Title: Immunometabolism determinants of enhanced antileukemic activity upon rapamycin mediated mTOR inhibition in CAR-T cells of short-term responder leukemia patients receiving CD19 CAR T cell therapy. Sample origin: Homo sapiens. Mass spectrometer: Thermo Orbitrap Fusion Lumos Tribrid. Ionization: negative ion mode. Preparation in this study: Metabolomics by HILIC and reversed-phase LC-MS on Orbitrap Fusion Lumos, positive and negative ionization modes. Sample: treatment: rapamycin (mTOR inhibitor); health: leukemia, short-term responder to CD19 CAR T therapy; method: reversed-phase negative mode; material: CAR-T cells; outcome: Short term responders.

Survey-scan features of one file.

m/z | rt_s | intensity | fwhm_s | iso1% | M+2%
227.1289 | 737 | 3.3e5 | 7 | - | -
193.0999 | 737 | 1.8e5 | 5 | - | -
389.1815 | 737 | 1.1e5 | 15 | - | -
303.2178 | 738 | 1.1e5 | 4 | - | -
173.1183 | 738 | 3.0e5 | 5 | - | -
289.0108 | 739 | 5.8e5 | 117 | - | -
447.2236 | 739 | 1.6e5 | 54 | - | -
211.0975 | 739 | 1.5e5 | 8 | - | -
137.0020 | 739 | 9.8e4 | 51 | - | -
497.0256 | 739 | 9.6e4 | 15 | - | -
449.2393 | 739 | 9.2e4 | 6 | - | -
269.0417 | 739 | 1.9e5 | 39 | - | -
145.0082 | 739 | 1.7e5 | 8 | - | -
505.0330 | 739 | 8.9e4 | 9 | - | -
388.9877 | 739 | 8.3e4 | 6 | - | -
209.0037 | 740 | 5.1e5 | 70 | - | -
553.0326 | 740 | 1.1e5 | 5 | - | -
503.0361 | 740 | 1.1e5 | 22 | - | -
371.1708 | 740 | 9.2e4 | 4 | - | -
311.1501 | 740 | 8.3e4 | 6 | - | -
190.9936 | 741 | 3.5e5 | 80 | - | -
181.0871 | 741 | 1.4e5 | 5 | - | -
419.1925 | 741 | 1.1e5 | 56 | - | -
460.9880 | 741 | 8.8e4 | 11 | - | -
431.2287 | 741 | 3.3e5 | 16 | - | -
195.0071 | 741 | 1.8e5 | 28 | - | -
294.9830 | 741 | 1.8e5 | 22 | - | -
215.0135 | 741 | 1.4e5 | 102 | - | -
461.2393 | 741 | 1.1e5 | 58 | - | -
481.0325 | 741 | 9.5e4 | 9 | - | -
244.9854 | 742 | 6.0e5 | 50 | - | -
170.9875 | 742 | 5.9e5 | 107 | - | -
185.0031 | 742 | 3.4e5 | 52 | - | -
415.0413 | 742 | 1.1e5 | 12 | - | -
194.9243 | 742 | 1.1e5 | 71 | - | -
257.1030 | 742 | 9.8e4 | 5 | - | -
531.0297 | 742 | 8.9e4 | 16 | - | -
116.9958 | 742 | 3.0e5 | 76 | - | -
297.0367 | 742 | 1.5e5 | 45 | - | -
301.1658 | 742 | 1.0e5 | 56 | - | -
300.1899 | 742 | 7.4e4 | 5 | - | -
179.0714 | 743 | 1.3e5 | 5 | - | -
311.1864 | 743 | 9.3e4 | 6 | - | -
373.1866 | 743 | 1.7e5 | 60 | - | -
577.0323 | 743 | 9.9e4 | 7 | - | -
389.0440 | 743 | 9.8e4 | 10 | - | -
199.0188 | 743 | 8.5e4 | 11 | - | -
321.0175 | 744 | 7.2e5 | 87 | - | -
301.0113 | 744 | 6.6e5 | 89 | - | -
168.9900 | 744 | 1.7e5 | 10 | - | -
283.1103 | 745 | 3.0e5 | 15 | - | -
519.0282 | 745 | 9.9e4 | 13 | - | -
174.9988 | 745 | 5.2e5 | 6 | - | -
248.9982 | 745 | 4.9e5 | 24 | - | -
142.9926 | 745 | 2.4e5 | 123 | - | -
373.0323 | 745 | 1.2e5 | 44 | - | -
393.0383 | 745 | 9.1e4 | 6 | - | -
287.0323 | 746 | 4.8e5 | 47 | - | -
266.9895 | 746 | 4.0e5 | 58 | - | -
303.0271 | 746 | 3.3e5 | 79 | - | -
241.1446 | 746 | 2.8e5 | 21 | - | -
198.9824 | 746 | 2.3e5 | 26 | - | -
166.0510 | 746 | 1.5e5 | 16 | - | -
361.0312 | 746 | 9.6e4 | 3 | - | -
213.0148 | 746 | 9.2e4 | 3 | - | -
254.1762 | 746 | 4.7e5 | 4 | - | -
253.0104 | 746 | 4.1e5 | 74 | - | -
283.0206 | 746 | 3.3e5 | 78 | - | -
251.1267 | 746 | 2.7e5 | 5 | - | -
257.1758 | 746 | 1.6e5 | 10 | - | -
257.0225 | 746 | 1.4e5 | 37 | - | -
533.0260 | 746 | 1.3e5 | 21 | - | -
211.1339 | 746 | 9.7e4 | 2 | - | -
127.0012 | 746 | 9.1e4 | 10 | - | -
415.2339 | 747 | 1.4e5 | 22 | - | -
553.0326 | 747 | 1.3e5 | 14 | - | -
405.0388 | 747 | 1.1e5 | 42 | - | -
224.9794 | 747 | 1.0e5 | 6 | - | -
208.0615 | 747 | 2.8e5 | 5 | - | -
371.2067 | 747 | 1.1e5 | 6 | - | -
315.0273 | 748 | 4.1e5 | 62 | - | -
525.0198 | 748 | 9.9e4 | 7 | - | -
400.9879 | 748 | 9.4e4 | 8 | - | -
477.2339 | 748 | 9.3e4 | 61 | - | -
211.0975 | 749 | 2.3e5 | 9 | - | -
234.9835 | 749 | 2.1e5 | 44 | - | -
267.0259 | 749 | 2.0e5 | 63 | - | -
269.0818 | 749 | 1.6e5 | 3 | - | -
393.1531 | 749 | 1.5e5 | 3 | - | -
551.0164 | 749 | 1.3e5 | 11 | - | -
519.0097 | 749 | 1.2e5 | 18 | - | -
195.0071 | 749 | 1.2e5 | 4 | - | -
509.2599 | 749 | 1.1e5 | 8 | - | -
231.1422 | 749 | 1.9e5 | 43 | - | -
274.9760 | 749 | 1.7e5 | 4 | - | -
283.0573 | 749 | 9.6e4 | 6 | - | -
327.2177 | 750 | 4.8e5 | 31 | 23 | -
317.0429 | 750 | 1.5e5 | 47 | - | -
237.1131 | 750 | 1.3e5 | 3 | - | -
557.0063 | 750 | 1.3e5 | 16 | - | -
398.9903 | 750 | 1.1e5 | 12 | - | -
306.0265 | 750 | 1.0e5 | 10 | - | -
279.1262 | 750 | 9.7e4 | 22 | - | -
563.0160 | 750 | 1.1e5 | 14 | - | -
333.1352 | 750 | 8.7e4 | 3 | - | -
505.2651 | 751 | 1.8e5 | 42 | - | -
343.2126 | 751 | 1.3e5 | 54 | - | -
549.0198 | 751 | 1.1e5 | 18 | - | -
309.1716 | 751 | 1.1e5 | 7 | - | -
311.0327 | 751 | 1.1e5 | 5 | - | -
378.9838 | 751 | 1.1e5 | 4 | - | -
326.1876 | 751 | 9.6e4 | 4 | - | -
233.0042 | 751 | 3.2e5 | 103 | - | -
271.1913 | 751 | 3.0e5 | 14 | - | -
179.0126 | 751 | 1.9e5 | 46 | - | -
521.2598 | 751 | 1.3e5 | 33 | - | -
225.8973 | 751 | 1.2e5 | 5 | - | -
407.1923 | 751 | 1.1e5 | 10 | - | -
327.1811 | 751 | 1.1e5 | 23 | - | -
301.1657 | 751 | 1.1e5 | 5 | - | -
255.0063 | 752 | 6.6e5 | 52 | - | -
311.0138 | 752 | 6.3e5 | 26 | - | -
285.1706 | 752 | 2.3e5 | 6 | - | -
255.1602 | 752 | 1.7e5 | 30 | - | -
287.1864 | 752 | 1.6e5 | 4 | - | -
251.0313 | 752 | 1.4e5 | 36 | - | -
489.0000 | 752 | 1.1e5 | 10 | - | -
613.0326 | 752 | 1.1e5 | 8 | - | -
245.0219 | 752 | 1.1e5 | 12 | - | -
521.0064 | 752 | 9.7e4 | 3 | - | -
265.0103 | 753 | 5.7e5 | 66 | - | -
268.9853 | 753 | 6.8e5 | 59 | - | -
194.9882 | 753 | 4.4e5 | 15 | - | -
217.0093 | 753 | 2.3e5 | 80 | - | -
359.1710 | 754 | 2.1e5 | 7 | - | -
364.9868 | 754 | 1.1e5 | 6 | - | -
224.9794 | 754 | 1.5e5 | 5 | - | -
362.9905 | 754 | 1.1e5 | 22 | - | -
140.9960 | 754 | 1.1e5 | 5 | - | -
197.0031 | 755 | 5.9e5 | 39 | - | -
269.1393 | 755 | 3.8e5 | 8 | - | -
256.1918 | 755 | 3.3e5 | 4 | - | -
341.1603 | 755 | 1.1e5 | 4 | - | -
287.2227 | 755 | 4.0e5 | 11 | - | -
154.9926 | 756 | 3.6e5 | 85 | - | -
169.0082 | 756 | 2.5e5 | 62 | - | -
128.9968 | 756 | 2.3e5 | 127 | - | -
333.1555 | 756 | 1.2e5 | 8 | - | -
577.0318 | 756 | 1.2e5 | 10 | - | -
202.9937 | 756 | 6.7e5 | 49 | - | -
271.0008 | 756 | 5.9e5 | 77 | - | -
212.9973 | 756 | 3.7e5 | 81 | - | -
213.1496 | 756 | 2.0e5 | 38 | - | -
339.1808 | 756 | 1.1e5 | 14 | - | -
211.0187 | 757 | 2.5e5 | 40 | - | -
493.2650 | 757 | 1.3e5 | 15 | - | -
244.1635 | 757 | 1.2e5 | 5 | - | -
159.0072 | 757 | 1.1e5 | 3 | - | -
207.0052 | 758 | 4.6e5 | 53 | - | -
199.1340 | 758 | 3.7e5 | 6 | - | -
221.0819 | 758 | 2.8e5 | 6 | - | -
260.9795 | 758 | 2.6e5 | 18 | - | -
489.2704 | 758 | 1.4e5 | 27 | - | -
595.0224 | 758 | 1.1e5 | 5 | - | -
531.0290 | 758 | 1.1e5 | 7 | - | -
333.1351 | 758 | 1.1e5 | 5 | - | -
245.0216 | 758 | 1.0e5 | 6 | - | -
301.0481 | 759 | 2.2e5 | 35 | - | -
377.0438 | 759 | 1.5e5 | 63 | - | -
231.0251 | 759 | 1.3e5 | 28 | - | -
199.0976 | 759 | 1.2e5 | 6 | - | -
583.0224 | 759 | 1.2e5 | 11 | - | -
561.0193 | 759 | 1.2e5 | 9 | - | -
441.0375 | 759 | 1.2e5 | 4 | - | -
340.9863 | 759 | 1.2e5 | 23 | - | -
129.0557 | 759 | 1.1e5 | 5 | - | -
306.0264 | 759 | 1.1e5 | 6 | - | -
284.9802 | 759 | 3.3e5 | 27 | - | -
563.0156 | 759 | 1.3e5 | 4 | - | -
306.9828 | 760 | 2.1e5 | 16 | - | -
571.0226 | 760 | 1.6e5 | 26 | - | -
286.9762 | 760 | 1.4e5 | 12 | - | -
173.1183 | 761 | 3.0e5 | 5 | - | -
166.9931 | 761 | 2.5e5 | 89 | - | -
259.0193 | 761 | 1.9e5 | 60 | - | -
603.0293 | 761 | 1.4e5 | 6 | - | -
283.1548 | 761 | 1.3e5 | 9 | - | -
227.1289 | 762 | 6.9e5 | 5 | - | -
248.9792 | 762 | 3.5e5 | 14 | - | -
237.0157 | 762 | 2.8e5 | 56 | - | -
299.0325 | 762 | 2.2e5 | 45 | - | -
291.0263 | 762 | 1.9e5 | 47 | - | -
457.2444 | 762 | 1.6e5 | 2 | - | -
179.1078 | 762 | 1.6e5 | 2 | - | -
441.0565 | 762 | 1.5e5 | 14 | - | -
422.9907 | 762 | 1.4e5 | 21 | - | -
373.0311 | 762 | 1.4e5 | 9 | - | -
415.2339 | 762 | 1.2e5 | 3 | - | -
251.0925 | 762 | 6.0e5 | 5 | - | -
335.0334 | 762 | 3.8e5 | 55 | - | -
315.1813 | 762 | 2.2e5 | 14 | - | -
183.1390 | 762 | 1.4e5 | 3 | - | -
456.9935 | 762 | 1.3e5 | 10 | - | -
257.0220 | 762 | 1.2e5 | 2 | - | -
173.0819 | 762 | 1.1e5 | 9 | - | -
178.9931 | 763 | 3.9e5 | 39 | - | -
201.0146 | 763 | 1.8e5 | 36 | - | -
307.1557 | 763 | 1.8e5 | 3 | - | -
195.0053 | 763 | 1.4e5 | 4 | - | -
297.0472 | 763 | 6.1e5 | 4 | - | -
269.0218 | 763 | 4.5e5 | 47 | - | -
395.0334 | 763 | 3.3e5 | 122 | - | -
289.0283 | 763 | 2.9e5 | 31 | - | -
223.0284 | 763 | 1.9e5 | 2 | - | -
279.0259 | 763 | 1.7e5 | 57 | - | -
555.0086 | 763 | 1.3e5 | 12 | - | -
292.9862 | 764 | 4.8e5 | 25 | - | -
447.0475 | 764 | 1.3e5 | 22 | - | -
343.0196 | 765 | 6.1e5 | 69 | - | -
171.0073 | 765 | 1.6e5 | 199 | - | -
309.1715 | 765 | 1.5e5 | 6 | - | -
329.1607 | 765 | 1.5e5 | 137 | - | -
269.1757 | 765 | 2.4e5 | 37 | - | -
521.0062 | 765 | 1.6e5 | 16 | - | -
409.0503 | 765 | 1.6e5 | 52 | - | -
311.0325 | 765 | 1.5e5 | 29 | - | -
140.9959 | 765 | 1.2e5 | 8 | - | -
327.1811 | 765 | 1.1e5 | 4 | - | -
285.0165 | 766 | 4.6e5 | 71 | - | -
249.0157 | 766 | 3.4e5 | 60 | - | -
275.0128 | 766 | 3.2e5 | 63 | - | -
162.9989 | 766 | 2.5e5 | 6 | - | -
427.2336 | 766 | 1.7e5 | 3 | - | -
181.0084 | 766 | 1.4e5 | 38 | - | -
225.1497 | 766 | 1.3e5 | 5 | - | -
463.0414 | 766 | 1.2e5 | 6 | - | -
473.2389 | 766 | 1.6e5 | 4 | - | -
329.0430 | 766 | 1.5e5 | 37 | - | -
325.2021 | 767 | 4.0e5 | 36 | - | -
357.1917 | 767 | 1.3e5 | 9 | - | -
340.0116 | 767 | 1.2e5 | 20 | - | -
477.2702 | 767 | 1.2e5 | 7 | - | -
343.0388 | 767 | 1.2e5 | 5 | - | -
277.0100 | 767 | 4.2e5 | 69 | - | -
287.1864 | 767 | 1.4e5 | 5 | - | -
255.1602 | 768 | 2.7e5 | 7 | - | -
400.9878 | 768 | 1.2e5 | 5 | - | -
353.1952 | 769 | 2.2e5 | 7 | - | -
187.1340 | 769 | 1.9e5 | 5 | - | -
361.0491 | 769 | 1.4e5 | 9 | - | -
331.2490 | 769 | 4.3e5 | 4 | - | -
213.0145 | 769 | 2.3e5 | 41 | - | -
132.9910 | 769 | 1.2e5 | 6 | - | -
319.0387 | 770 | 5.4e5 | 42 | - | -
235.0000 | 770 | 5.1e5 | 83 | - | -
292.0108 | 770 | 1.5e5 | 47 | - | -
349.0491 | 770 | 1.3e5 | 24 | - | -
236.9793 | 771 | 6.3e5 | 6 | - | -
162.9825 | 771 | 1.5e5 | 3 | - | -
555.0291 | 771 | 1.3e5 | 7 | - | -
113.9890 | 771 | 1.3e5 | 146 | - | -
317.0230 | 771 | 4.7e5 | 49 | - | -
282.9816 | 771 | 4.3e5 | 11 | - | -
373.1868 | 772 | 1.2e5 | 6 | - | -
252.9742 | 772 | 1.5e5 | 5 | - | -
267.0062 | 773 | 6.9e5 | 64 | - | -
279.1596 | 773 | 1.9e5 | 6 | - | -
333.0544 | 773 | 1.8e5 | 28 | - | -
577.0320 | 773 | 1.7e5 | 10 | - | -
549.0195 | 773 | 1.3e5 | 16 | - | -
209.1546 | 773 | 6.8e5 | 4 | - | -
239.0597 | 773 | 2.7e5 | 3 | - | -
321.1323 | 773 | 1.6e5 | 2 | - | -
231.1422 | 773 | 1.4e5 | 6 | - | -
310.9954 | 774 | 4.8e5 | 66 | - | -
294.9825 | 774 | 4.6e5 | 6 | - | -
219.0051 | 774 | 4.1e5 | 45 | - | -
347.0332 | 774 | 3.5e5 | 65 | - | -
223.0284 | 774 | 2.6e5 | 5 | - | -
357.0364 | 774 | 2.2e5 | 42 | - | -
331.0388 | 774 | 2.1e5 | 41 | - | -
243.0251 | 774 | 1.5e5 | 20 | - | -
288.9916 | 775 | 5.6e5 | 66 | - | -
143.0714 | 775 | 1.4e5 | 176 | - | -
140.9959 | 775 | 1.2e5 | 8 | - | -
316.9866 | 775 | 6.8e5 | 21 | - | -
343.0387 | 775 | 1.7e5 | 15 | - | -
177.0921 | 775 | 1.5e5 | 2 | - | -
443.0529 | 775 | 1.2e5 | 5 | - | -
230.9882 | 776 | 5.6e5 | 71 | - | -
358.0022 | 776 | 1.4e5 | 16 | - | -
252.9907 | 776 | 5.4e5 | 113 | - | -
191.1078 | 776 | 4.6e5 | 5 | - | -
270.2073 | 776 | 2.9e5 | 3 | - | -
447.0470 | 776 | 1.6e5 | 17 | - | -
412.9873 | 776 | 1.4e5 | 6 | - | -
311.1864 | 777 | 2.7e5 | 3 | - | -
315.0075 | 777 | 7.3e5 | 58 | - | -
296.9795 | 777 | 5.0e5 | 10 | - | -
248.9961 | 777 | 4.9e5 | 233 | - | -
261.0156 | 777 | 4.6e5 | 50 | - | -
297.0168 | 777 | 3.9e5 | 66 | - | -
301.0284 | 777 | 2.5e5 | 44 | - | -
191.0131 | 777 | 1.6e5 | 9 | - | -
557.0254 | 777 | 1.3e5 | 5 | - | -
355.0395 | 777 | 1.3e5 | 6 | - | -
280.9851 | 778 | 7.0e5 | 48 | - | -
227.0122 | 778 | 2.5e5 | 63 | - | -
239.0127 | 778 | 2.3e5 | 51 | - | -
324.0170 | 778 | 1.7e5 | 40 | - | -
236.0962 | 778 | 1.7e5 | 9 | - | -
375.0261 | 779 | 4.4e5 | 72 | - | -
329.0231 | 779 | 3.3e5 | 57 | - | -
286.9761 | 779 | 1.7e5 | 4 | - | -
393.0554 | 779 | 1.6e5 | 6 | - | -
295.0011 | 779 | 6.8e5 | 48 | - | -
309.0169 | 779 | 3.6e5 | 60 | - | -
399.2370 | 779 | 3.0e5 | 4 | - | -
198.9989 | 779 | 3.0e5 | 49 | - | -
171.0072 | 779 | 1.3e5 | 7 | - | -
411.2391 | 780 | 5.6e5 | 4 | - | -
310.9773 | 780 | 2.1e5 | 5 | - | -
313.0293 | 780 | 1.6e5 | 18 | - | -
571.0223 | 780 | 1.5e5 | 5 | - | -
519.0477 | 780 | 1.4e5 | 6 | - | -
319.0190 | 780 | 6.6e5 | 33 | - | -
342.9830 | 780 | 4.6e5 | 22 | - | -
351.0448 | 780 | 4.1e5 | 40 | - | -
349.0489 | 780 | 1.5e5 | 3 | - | -
458.9899 | 781 | 1.7e5 | 19 | - | -
423.0465 | 781 | 1.6e5 | 5 | - | -
431.2287 | 781 | 1.4e5 | 5 | - | -
251.0116 | 782 | 3.5e5 | 51 | - | -
500.2781 | 782 | 2.0e5 | 4 | - | -
389.0425 | 782 | 1.8e5 | 23 | - | -
436.9868 | 782 | 1.5e5 | 5 | - | -
365.0236 | 782 | 6.8e5 | 72 | - | -
323.0324 | 783 | 1.5e5 | 35 | - | -
307.0190 | 783 | 6.8e5 | 30 | - | -
293.0040 | 783 | 4.5e5 | 68 | - | -
287.2227 | 783 | 3.0e5 | 7 | - | -
211.0187 | 783 | 1.6e5 | 6 | - | -
320.9797 | 783 | 1.4e5 | 9 | - | -
339.0255 | 784 | 4.3e5 | 47 | - | -
341.0231 | 784 | 4.0e5 | 36 | - | -
551.0347 | 784 | 1.8e5 | 6 | - | -
507.0470 | 784 | 1.4e5 | 5 | - | -
245.0028 | 784 | 6.2e5 | 65 | - | -
313.0106 | 784 | 5.9e5 | 70 | - | -
349.0292 | 784 | 4.2e5 | 50 | - | -
356.9794 | 784 | 1.9e5 | 8 | - | -
224.9960 | 785 | 6.7e5 | 49 | - | -
334.9771 | 785 | 3.4e5 | 21 | - | -
565.0319 | 785 | 1.7e5 | 8 | - | -
365.0602 | 785 | 1.4e5 | 9 | - | -
327.0075 | 786 | 6.2e5 | 52 | - | -
407.0332 | 786 | 3.6e5 | 76 | - | -
293.0222 | 786 | 2.9e5 | 39 | - | -
248.0800 | 786 | 2.6e5 | 88 | - | -
245.0210 | 786 | 1.8e5 | 31 | - | -
306.9824 | 787 | 3.7e5 | 15 | - | -
379.0394 | 787 | 3.1e5 | 60 | - | -
391.0393 | 787 | 2.4e5 | 47 | - | -
369.0353 | 787 | 7.3e5 | 48 | - | -
347.0137 | 787 | 6.0e5 | 59 | - | -
328.9861 | 787 | 3.6e5 | 45 | - | -
281.0219 | 787 | 2.8e5 | 51 | - | -
286.2104 | 787 | 2.1e5 | 4 | - | -
535.0029 | 787 | 1.6e5 | 15 | - | -
355.0393 | 787 | 1.6e5 | 6 | - | -
557.0061 | 787 | 1.5e5 | 3 | - | -
220.1469 | 788 | 6.0e5 | 4 | - | -
541.0316 | 788 | 1.6e5 | 5 | - | -
397.0300 | 789 | 5.4e5 | 82 | - | -
367.0394 | 789 | 3.1e5 | 63 | - | -
383.0510 | 789 | 2.8e5 | 47 | - | -
187.1340 | 789 | 2.6e5 | 5 | - | -
363.0449 | 789 | 2.0e5 | 31 | - | -
251.1288 | 789 | 5.5e5 | 5 | - | -
283.1913 | 790 | 7.3e5 | 39 | - | -
297.1531 | 790 | 6.8e5 | 41 | - | -
299.0129 | 790 | 5.5e5 | 63 | - | -
231.0052 | 790 | 5.0e5 | 50 | - | -
417.0366 | 790 | 4.4e5 | 68 | - | -
298.9762 | 790 | 3.8e5 | 8 | - | -
327.0259 | 790 | 3.2e5 | 63 | - | -
325.0290 | 790 | 2.9e5 | 65 | - | -
295.0199 | 790 | 2.7e5 | 89 | - | -
491.0535 | 790 | 2.1e5 | 31 | - | -
421.0492 | 790 | 1.9e5 | 19 | - | -
307.1560 | 790 | 1.8e5 | 4 | - | -
593.0262 | 790 | 1.6e5 | 7 | - | -
157.0507 | 790 | 1.5e5 | 105 | - | -
271.1914 | 791 | 2.2e5 | 11 | - | -
601.3231 | 791 | 2.1e5 | 3 | - | -
325.2022 | 791 | 2.2e5 | 5 | - | -
263.0123 | 792 | 4.0e5 | 113 | - | -
241.1446 | 792 | 3.7e5 | 10 | - | -
331.0210 | 792 | 3.6e5 | 160 | - | -
412.9870 | 792 | 1.8e5 | 11 | - | -
